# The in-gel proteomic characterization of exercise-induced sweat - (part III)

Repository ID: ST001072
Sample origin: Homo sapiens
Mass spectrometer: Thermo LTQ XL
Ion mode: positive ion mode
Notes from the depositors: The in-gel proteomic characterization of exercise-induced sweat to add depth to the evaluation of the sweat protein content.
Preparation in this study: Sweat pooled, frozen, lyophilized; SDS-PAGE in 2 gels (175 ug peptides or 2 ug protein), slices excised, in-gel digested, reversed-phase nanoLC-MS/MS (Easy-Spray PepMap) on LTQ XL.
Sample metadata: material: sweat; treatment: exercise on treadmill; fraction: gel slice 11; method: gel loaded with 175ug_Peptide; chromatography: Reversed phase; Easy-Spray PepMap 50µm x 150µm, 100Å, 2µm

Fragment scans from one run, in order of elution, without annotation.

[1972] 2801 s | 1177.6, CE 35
761.5	13
860.6	15
878.5	36
973.5	14
991.7	12
1048.5	15
1064.6	61
1078.5	18
1102.5	37
1133.0	20
1139.3	13
1141.6	19
1142.6	17
1149.6	67
1155.4	12
1158.9	27
1159.7	100
1160.7	86

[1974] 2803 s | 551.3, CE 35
249.1	3
252.2	20
347.2	6
363.2	5
365.3	3
381.2	5
437.2	10
438.2	10
457.1	4
505.1	3
506.3	15
507.2	3
515.2	6
516.3	11
523.1	32
532.5	8
533.3	49
534.3	100

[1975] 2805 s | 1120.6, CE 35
551.2	11
860.4	11
878.5	21
934.6	9
973.4	12
989.6	14
991.6	16
1006.7	13
1007.6	71
1021.6	21
1059.5	11
1075.5	17
1084.5	13
1085.6	16
1092.6	49
1102.0	28
1102.8	100
1103.7	74

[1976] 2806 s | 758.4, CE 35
359.3	8
434.1	12
479.8	8
497.2	11
566.3	9
567.4	8
601.4	7
602.3	8
643.9	7
680.5	7
698.4	19
714.5	23
722.5	12
723.5	9
728.4	7
739.7	12
740.5	100
741.5	94

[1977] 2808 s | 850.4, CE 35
551.3	24
605.4	31
639.5	11
664.4	59
718.4	56
722.5	12
735.9	13
740.5	14
761.3	10
762.5	11
779.3	100
817.8	40
818.6	16
830.9	13
832.0	45
832.7	23
833.4	90
835.4	10

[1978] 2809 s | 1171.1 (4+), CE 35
895.8	24
932.6	39
951.1	26
1045.6	58
1111.0	75
1133.2	26
1140.7	24
1152.5	56
1153.5	44
1155.1	66
1155.9	36
1201.6	40
1213.1	40
1251.1	39
1297.5	27
1391.2	27
1437.1	24
1437.9	100

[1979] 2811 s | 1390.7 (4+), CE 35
932.5	31
1120.6	26
1201.6	57
1315.7	29
1316.4	38
1343.5	33
1372.8	27
1437.3	28
1438.1	61
1480.5	55
1481.2	54
1505.3	31
1506.2	29
1523.6	31
1561.2	63
1594.1	42
1595.0	52
1632.8	100

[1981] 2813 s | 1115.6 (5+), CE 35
932.6	13
964.6	17
1043.6	15
1056.3	21
1094.8	13
1099.6	100
1102.8	15
1103.4	76
1175.5	15
1200.5	27
1201.9	12
1213.1	24
1228.8	24
1257.6	23
1285.8	19
1334.6	14
1343.6	21
1446.1	21

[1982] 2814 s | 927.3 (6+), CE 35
758.5	41
780.3	39
858.5	35
882.3	28
900.3	38
903.9	55
957.7	42
968.4	42
972.9	33
1001.0	27
1008.9	28
1129.5	35
1138.4	42
1144.3	32
1158.0	33
1182.0	28
1197.0	39
1201.3	100

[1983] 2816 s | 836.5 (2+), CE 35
601.5	21
627.4	56
658.2	28
714.5	16
740.5	49
741.6	18
758.5	43
817.4	22
818.4	46
819.4	22
827.6	24
914.6	17
932.5	100
933.6	27
1045.6	91
1046.7	25
1201.7	43
1202.8	17

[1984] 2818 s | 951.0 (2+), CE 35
503.5	11
758.5	19
828.3	15
836.8	100
845.5	20
856.5	37
857.6	12
918.8	15
932.6	72
933.7	42
934.6	10
942.4	14
969.6	12
1045.6	47
1046.6	19
1201.7	35
1202.7	15
1314.8	16

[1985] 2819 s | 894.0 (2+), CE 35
601.5	28
714.6	25
742.6	61
758.4	56
780.1	42
836.5	71
837.3	68
845.5	37
855.0	23
855.7	55
856.6	23
876.2	75
932.5	100
933.6	31
1045.6	91
1046.7	47
1201.7	59
1202.7	36

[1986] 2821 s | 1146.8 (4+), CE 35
758.5	7
942.8	6
959.4	6
1122.0	7
1122.8	8
1126.7	80
1128.1	8
1129.2	8
1130.4	16
1131.2	100
1201.8	7
1235.0	6
1267.5	7
1413.3	8
1414.2	11
1445.1	8
1445.7	9
1589.7	7

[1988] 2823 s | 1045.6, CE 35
521.2	8
584.2	4
741.4	11
758.4	18
827.4	5
828.5	6
845.4	4
914.6	4
983.5	6
997.6	8
1001.6	29
1009.9	8
1010.8	6
1015.6	32
1027.0	14
1027.7	100
1028.7	38
1030.6	4

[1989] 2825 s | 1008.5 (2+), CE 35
758.5	29
836.8	100
845.6	26
932.5	65
933.6	23
943.4	19
951.0	67
951.8	73
971.6	41
972.6	18
991.3	26
992.3	30
1045.6	66
1046.7	25
1084.6	29
1201.7	58
1202.8	26
1314.9	19

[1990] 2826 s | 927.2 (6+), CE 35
758.5	37
780.3	35
858.5	39
882.1	25
896.6	33
900.0	38
903.7	71
957.5	41
968.4	39
972.9	35
1008.7	29
1033.8	24
1110.6	42
1129.5	39
1138.3	44
1144.4	34
1196.7	43
1201.2	100

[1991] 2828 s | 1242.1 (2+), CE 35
871.5	84
1004.5	22
1022.4	100
1092.6	36
1133.5	33
1150.5	24
1205.7	71
1206.6	19
1223.7	42
1224.6	32
1261.6	26
1333.7	31
1391.6	25
1461.7	90
1462.7	25
1554.7	24
1612.7	27
1613.9	24

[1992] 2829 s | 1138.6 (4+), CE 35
932.6	29
953.2	25
1045.7	25
1075.8	30
1110.8	26
1117.9	31
1119.7	42
1120.8	100
1121.9	31
1122.8	25
1124.1	35
1201.5	39
1207.4	26
1251.5	31
1259.2	27
1343.5	30
1437.4	46
1438.4	37

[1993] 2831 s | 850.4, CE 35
551.3	12
605.5	21
639.4	16
646.3	9
647.3	11
664.3	49
718.4	60
722.6	10
735.7	13
740.6	11
779.3	100
805.4	10
813.9	10
817.6	22
818.4	24
831.5	18
832.3	58
833.4	88

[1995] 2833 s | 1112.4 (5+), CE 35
932.7	21
951.4	23
959.2	46
1045.8	24
1053.3	48
1171.6	51
1196.1	25
1196.8	35
1201.6	40
1202.7	25
1220.8	30
1225.1	100
1253.1	33
1281.6	22
1282.3	21
1335.0	19
1343.6	34
1438.1	43

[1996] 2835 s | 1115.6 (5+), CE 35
844.9	19
959.0	19
964.1	20
1056.3	28
1094.9	18
1099.0	44
1099.9	100
1102.8	29
1103.5	96
1175.4	21
1183.9	19
1200.4	26
1212.8	27
1228.5	18
1229.2	45
1257.2	26
1286.0	19
1344.0	25

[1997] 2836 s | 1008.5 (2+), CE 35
758.4	30
836.8	90
845.5	25
932.5	63
933.6	17
942.8	16
951.4	100
971.6	39
972.6	14
990.8	26
991.7	19
992.5	21
1045.6	53
1046.7	20
1084.6	27
1201.8	45
1202.8	27
1314.8	17

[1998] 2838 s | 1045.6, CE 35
521.0	4
566.3	4
741.4	10
758.5	23
827.6	6
845.6	8
931.6	5
983.6	10
997.7	12
1001.6	32
1009.6	10
1010.6	12
1015.7	32
1016.8	4
1017.9	4
1026.8	14
1027.7	100
1028.6	46

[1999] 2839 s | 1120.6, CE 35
860.6	17
878.5	32
973.4	19
983.2	12
989.6	18
991.6	27
1005.7	11
1006.9	22
1007.6	77
1021.6	32
1073.8	12
1075.7	22
1085.5	18
1092.6	70
1101.9	27
1102.6	100
1103.6	99
1104.5	11

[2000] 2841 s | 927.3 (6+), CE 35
758.5	51
780.1	38
854.1	41
858.5	50
900.5	32
903.9	72
957.6	26
968.3	49
972.9	28
996.7	33
1110.9	34
1129.5	25
1138.2	32
1144.3	35
1157.9	43
1179.6	35
1196.8	53
1201.3	100

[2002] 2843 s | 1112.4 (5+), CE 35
932.5	37
959.3	58
1045.7	26
1053.4	57
1171.6	54
1196.1	36
1196.9	43
1201.9	64
1220.9	36
1224.9	100
1225.6	32
1251.4	25
1253.5	53
1281.9	63
1335.0	25
1344.0	59
1437.5	46
1438.3	31

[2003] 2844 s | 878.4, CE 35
551.2	11
579.2	8
650.5	7
664.4	10
666.3	6
692.6	7
761.4	14
763.5	7
764.7	9
765.4	48
779.4	13
833.5	17
843.4	15
849.9	12
850.5	50
859.8	20
860.5	74
861.4	100

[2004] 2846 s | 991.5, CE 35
551.4	12
664.3	13
761.4	10
763.5	9
777.6	9
805.6	14
860.5	20
861.5	9
876.6	10
877.7	20
878.5	82
892.5	23
946.7	18
956.5	16
963.5	68
972.9	35
973.6	89
974.6	100

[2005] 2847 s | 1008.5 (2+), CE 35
758.5	27
836.6	62
837.3	41
845.6	22
932.5	53
933.6	19
951.4	100
971.5	44
972.6	18
976.3	15
991.2	13
992.1	38
1045.6	52
1046.7	18
1084.6	26
1201.7	42
1202.7	21
1314.8	15

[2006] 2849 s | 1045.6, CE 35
489.5	4
521.3	7
539.3	4
634.2	6
723.4	5
741.4	7
758.4	14
810.6	5
845.5	5
931.6	4
997.6	7
1001.5	28
1009.5	9
1010.5	10
1015.6	29
1026.8	15
1027.7	100
1028.6	38

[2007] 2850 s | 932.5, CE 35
680.5	6
698.6	6
740.9	7
741.6	10
758.5	19
817.8	7
845.3	7
879.5	6
884.5	12
888.5	31
896.6	10
902.5	33
903.6	7
913.5	13
914.5	100
915.5	35
916.3	6
918.2	9

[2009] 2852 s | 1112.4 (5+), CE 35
932.6	22
951.3	22
953.1	18
959.1	49
1045.7	25
1053.1	37
1171.6	49
1196.4	60
1201.2	21
1202.0	29
1220.6	26
1225.1	100
1253.5	40
1281.6	18
1282.2	31
1335.0	33
1344.1	31
1437.6	37

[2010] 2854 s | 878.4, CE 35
551.4	11
579.3	8
650.5	9
664.4	10
692.5	9
749.5	7
761.4	17
763.5	10
765.3	58
779.4	15
832.7	8
833.5	17
842.6	7
843.5	15
850.4	62
859.6	14
860.5	84
861.4	100

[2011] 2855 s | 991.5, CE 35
664.3	16
692.4	10
764.5	10
777.4	13
805.6	11
860.4	16
861.5	10
876.6	11
877.8	27
878.5	81
892.6	22
946.6	21
956.5	15
963.0	17
963.6	60
972.9	31
973.7	100
974.6	90

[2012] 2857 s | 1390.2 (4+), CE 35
932.6	41
951.2	36
1201.7	49
1316.0	45
1343.5	38
1372.3	24
1374.9	29
1437.5	57
1438.4	26
1480.7	75
1506.1	31
1517.8	26
1523.6	47
1555.4	24
1561.4	71
1594.4	100
1632.8	67
1670.9	36

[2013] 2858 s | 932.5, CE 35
472.2	5
741.5	16
758.5	17
827.5	6
870.5	6
879.4	6
884.5	11
888.1	7
888.7	19
896.6	10
897.6	8
902.7	40
903.6	7
909.5	8
913.3	7
914.4	100
915.5	41
917.1	5

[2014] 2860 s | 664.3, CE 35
252.1	5
347.3	6
437.2	5
478.3	5
517.3	4
533.3	4
534.3	5
550.1	5
551.3	30
611.2	4
618.5	9
619.4	14
620.6	6
629.4	15
636.5	40
645.6	16
646.4	70
647.3	100

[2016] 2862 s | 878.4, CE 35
551.3	13
579.5	6
650.4	8
664.4	8
692.5	9
749.4	7
761.4	15
763.5	10
764.6	10
765.4	52
779.4	14
832.7	7
833.5	15
843.4	15
850.4	69
859.5	12
860.5	83
861.5	100

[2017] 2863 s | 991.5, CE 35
664.2	16
761.4	12
763.6	14
777.5	16
805.5	12
860.5	22
862.6	13
876.5	13
877.9	33
878.6	80
892.6	19
946.5	30
956.6	18
963.0	23
963.7	65
973.0	54
973.7	90
974.6	100

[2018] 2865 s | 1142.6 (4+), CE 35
836.9	35
932.5	34
951.5	27
953.8	26
959.1	45
1045.7	35
1110.9	32
1126.9	55
1127.7	34
1201.8	63
1202.9	29
1213.3	31
1250.8	25
1259.1	27
1332.6	33
1429.1	35
1437.5	86
1438.5	100

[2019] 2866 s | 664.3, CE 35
252.3	4
347.3	5
365.3	6
437.3	5
478.3	5
533.4	4
534.3	5
550.0	5
550.8	4
551.5	23
618.4	7
619.3	15
628.6	7
629.4	15
636.4	39
645.8	21
646.4	52
647.4	100

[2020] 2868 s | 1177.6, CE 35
761.3	15
832.5	13
860.3	20
878.4	31
935.6	14
991.4	18
1062.6	13
1064.4	50
1078.7	20
1102.5	21
1132.6	16
1141.7	16
1142.6	21
1149.5	65
1155.3	18
1158.8	20
1159.6	89
1160.6	100

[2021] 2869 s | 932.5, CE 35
521.4	9
698.5	10
705.4	9
741.4	17
758.4	18
817.9	12
872.8	9
879.3	8
884.7	18
888.7	27
896.5	16
897.4	12
902.6	49
903.8	8
911.0	10
913.7	33
914.6	100
915.5	51

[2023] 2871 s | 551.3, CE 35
249.1	3
252.2	23
324.3	4
347.4	5
363.1	6
365.2	4
437.3	11
438.3	10
457.1	4
466.2	4
506.2	16
515.2	7
516.3	12
523.2	28
530.9	4
532.5	8
533.2	52
534.3	100

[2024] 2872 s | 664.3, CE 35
252.2	5
347.3	8
365.1	6
437.1	6
478.4	6
516.4	5
527.2	5
533.3	7
550.1	10
551.3	32
619.5	17
628.1	8
629.3	22
636.4	43
644.0	5
645.4	9
646.3	75
647.4	100

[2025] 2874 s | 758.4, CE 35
359.1	8
434.3	7
462.2	8
480.2	13
497.3	7
566.5	12
643.9	10
696.3	9
698.3	13
699.0	11
711.6	5
714.4	32
721.9	10
722.7	15
723.5	9
739.7	25
740.5	100
741.4	70

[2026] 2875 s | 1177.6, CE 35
761.4	16
850.6	14
860.5	16
878.4	41
973.7	19
991.6	19
1046.5	21
1064.0	20
1064.7	59
1078.6	30
1102.8	17
1132.8	20
1142.5	15
1149.6	53
1156.1	20
1158.9	38
1159.7	100
1160.6	85

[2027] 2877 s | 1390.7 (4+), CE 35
758.5	31
836.9	34
932.6	31
1045.8	39
1201.8	37
1343.5	47
1372.6	45
1429.3	41
1437.3	61
1438.1	39
1480.7	94
1505.8	40
1561.4	52
1589.0	40
1594.4	83
1627.2	30
1632.8	100
1670.5	41

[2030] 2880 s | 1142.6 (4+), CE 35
836.8	42
932.5	64
953.0	30
959.0	64
1045.5	61
1110.9	43
1125.5	32
1126.8	100
1130.0	39
1201.7	65
1202.4	31
1207.0	30
1213.2	44
1258.9	35
1429.1	30
1437.3	91
1438.1	96
1438.9	43

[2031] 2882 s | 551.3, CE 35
249.2	5
252.1	21
347.2	7
363.3	9
365.3	4
381.3	4
436.7	4
437.4	12
438.3	12
506.3	14
507.3	4
515.1	8
516.2	12
522.7	4
523.4	27
532.5	8
533.2	54
534.2	100

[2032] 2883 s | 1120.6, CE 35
779.3	14
793.4	12
878.5	25
890.5	11
973.5	12
989.4	20
991.6	18
1005.9	11
1006.9	14
1007.7	69
1021.5	18
1075.6	19
1084.6	9
1085.7	16
1092.6	51
1102.0	29
1102.6	100
1103.6	92

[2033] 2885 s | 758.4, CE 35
359.1	7
480.2	12
489.3	7
497.4	9
521.3	7
566.3	11
567.3	9
584.4	7
661.4	9
696.6	6
697.7	7
698.5	20
714.5	26
722.3	15
723.4	11
739.3	11
740.4	100
741.5	71

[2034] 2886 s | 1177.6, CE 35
832.6	20
850.5	17
860.4	36
878.4	48
973.5	16
1046.3	16
1048.6	20
1064.7	48
1078.6	37
1102.7	30
1131.5	17
1141.5	18
1142.6	25
1149.8	68
1159.1	48
1159.8	100
1160.6	85
1162.0	23

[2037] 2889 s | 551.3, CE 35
252.2	15
306.2	4
324.1	4
347.2	9
363.2	8
365.3	6
409.2	4
419.2	4
437.1	13
438.1	11
506.4	15
507.3	4
515.1	7
516.2	16
523.2	34
532.2	4
533.2	61
534.3	100

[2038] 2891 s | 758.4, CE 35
434.4	8
480.2	17
566.3	14
567.3	14
584.3	8
644.1	11
661.5	7
680.5	7
697.9	14
698.7	16
713.9	10
714.5	42
722.4	18
723.4	11
739.1	10
739.9	25
740.5	100
741.5	80

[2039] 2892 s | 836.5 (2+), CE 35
601.4	20
627.5	47
658.3	33
714.7	40
722.1	24
740.5	71
758.4	47
817.7	48
818.6	54
819.5	20
827.7	21
914.6	21
932.5	97
933.7	32
1045.7	100
1046.7	32
1201.8	37
1202.8	18

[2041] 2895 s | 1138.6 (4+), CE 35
932.5	28
951.4	21
1045.6	25
1063.7	19
1093.6	25
1109.6	41
1119.6	100
1120.6	90
1123.0	38
1124.2	29
1201.3	20
1201.9	20
1207.2	26
1327.0	21
1334.9	25
1375.2	24
1429.4	22
1437.5	35

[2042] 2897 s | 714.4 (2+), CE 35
383.3	30
496.4	15
600.0	14
601.6	100
652.4	11
657.9	10
670.4	17
692.4	10
696.1	71
697.1	60
699.6	11
705.6	22
758.5	31
845.5	19
932.5	67
933.7	20
1045.7	49
1046.7	16

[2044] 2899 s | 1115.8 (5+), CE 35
932.5	21
959.1	16
964.1	17
1045.6	17
1056.2	25
1099.4	89
1100.2	27
1102.6	21
1103.4	100
1175.7	17
1184.1	18
1200.2	30
1212.9	25
1229.0	48
1257.4	24
1286.0	26
1344.0	23
1445.9	22

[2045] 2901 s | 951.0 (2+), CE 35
601.3	9
714.6	12
758.6	22
780.1	10
827.6	9
836.7	100
845.6	13
856.5	24
857.5	11
932.5	69
933.5	35
934.3	12
1045.6	51
1046.6	14
1056.5	7
1201.7	38
1202.9	18
1314.8	9

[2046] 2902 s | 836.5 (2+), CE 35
601.3	30
627.5	56
639.5	16
658.2	39
714.7	46
722.6	20
740.5	45
758.5	45
817.6	30
818.5	53
819.4	18
827.7	36
932.6	97
933.5	28
1045.6	100
1046.7	32
1201.7	43
1202.9	18

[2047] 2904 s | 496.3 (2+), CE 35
383.3	41
401.8	14
433.0	14
438.1	16
439.5	19
451.2	24
452.1	14
460.0	20
467.7	20
468.4	41
473.8	14
477.4	43
478.2	100
479.1	31
482.3	91
487.4	32
779.5	34
878.4	24

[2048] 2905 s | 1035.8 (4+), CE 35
836.9	54
932.6	56
952.9	58
953.8	54
958.8	100
959.5	41
1017.1	48
1018.0	41
1022.7	46
1111.2	65
1116.3	45
1201.4	80
1248.7	41
1265.8	53
1288.9	45
1429.1	47
1437.6	87
1438.5	44

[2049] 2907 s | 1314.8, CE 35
725.6	8
758.6	13
826.6	10
921.9	9
939.5	27
1053.5	13
1140.8	10
1158.8	9
1237.1	11
1252.3	8
1254.7	36
1269.6	8
1270.8	35
1278.8	15
1279.7	11
1284.9	22
1296.7	100
1297.8	29

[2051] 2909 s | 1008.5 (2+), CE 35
758.5	39
836.7	100
845.6	29
932.5	71
933.6	23
942.6	27
951.1	86
951.7	58
971.6	62
990.6	26
991.5	39
992.3	32
1045.6	75
1046.7	21
1084.7	33
1201.7	78
1202.8	22
1314.9	30

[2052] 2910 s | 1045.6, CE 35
634.3	7
652.4	6
698.5	7
741.6	8
758.5	18
828.3	9
845.6	9
997.6	13
1001.1	10
1001.8	24
1009.4	16
1010.6	10
1011.5	7
1015.6	39
1027.0	32
1027.7	100
1028.7	46
1030.3	7

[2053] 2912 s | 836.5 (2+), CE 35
601.7	31
627.5	48
658.1	26
714.5	21
740.6	58
758.4	32
800.0	16
817.8	47
818.5	35
819.3	17
827.7	29
914.6	21
932.5	100
933.6	21
1045.5	70
1046.7	24
1201.7	29
1202.7	19

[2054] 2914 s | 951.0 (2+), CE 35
601.7	16
758.5	22
828.5	10
836.8	100
837.7	13
845.6	24
856.5	37
857.5	16
920.0	10
932.6	62
933.6	41
934.5	17
1045.6	45
1046.8	17
1125.7	11
1201.7	35
1202.7	14
1314.9	12

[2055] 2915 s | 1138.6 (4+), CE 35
899.7	18
932.5	20
959.0	19
1045.6	26
1063.5	25
1075.7	22
1109.7	38
1110.9	22
1116.0	23
1119.1	19
1119.8	100
1120.7	59
1121.7	25
1169.6	21
1201.7	29
1332.2	22
1429.0	36
1437.7	40

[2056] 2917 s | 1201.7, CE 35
758.5	9
826.7	10
845.7	11
932.5	16
940.6	19
951.3	20
1009.4	11
1027.6	13
1045.6	22
1123.7	9
1141.6	45
1153.7	16
1157.8	34
1166.8	22
1171.7	23
1183.7	100
1184.8	61
1187.8	14

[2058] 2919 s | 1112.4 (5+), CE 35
836.8	20
932.6	24
951.5	26
959.0	51
1045.8	21
1053.4	50
1171.3	34
1172.1	24
1196.3	44
1201.8	55
1220.8	42
1225.1	100
1253.4	50
1281.5	20
1282.1	36
1343.7	31
1437.3	23
1438.2	36

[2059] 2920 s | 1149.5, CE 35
409.3	28
454.3	6
560.2	6
567.1	9
684.5	9
723.2	9
741.4	7
814.6	16
886.4	13
904.5	6
944.5	6
961.6	11
975.5	6
1107.3	6
1114.5	36
1130.5	9
1131.7	53
1132.6	100

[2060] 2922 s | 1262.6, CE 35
409.3	34
566.9	10
723.7	11
814.5	12
1017.6	11
1162.6	12
1179.4	10
1188.4	13
1214.9	10
1219.1	14
1225.2	30
1227.7	22
1236.8	15
1240.0	13
1242.9	10
1243.8	44
1244.7	100
1245.7	96

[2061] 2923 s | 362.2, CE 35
120.1	14
187.1	12
215.0	44
302.9	1
316.4	11
317.0	100
318.0	3
320.3	3
321.1	6
326.0	1
333.5	2
334.3	5
335.5	1
341.8	4
343.0	7
344.0	34
344.9	7
361.9	3
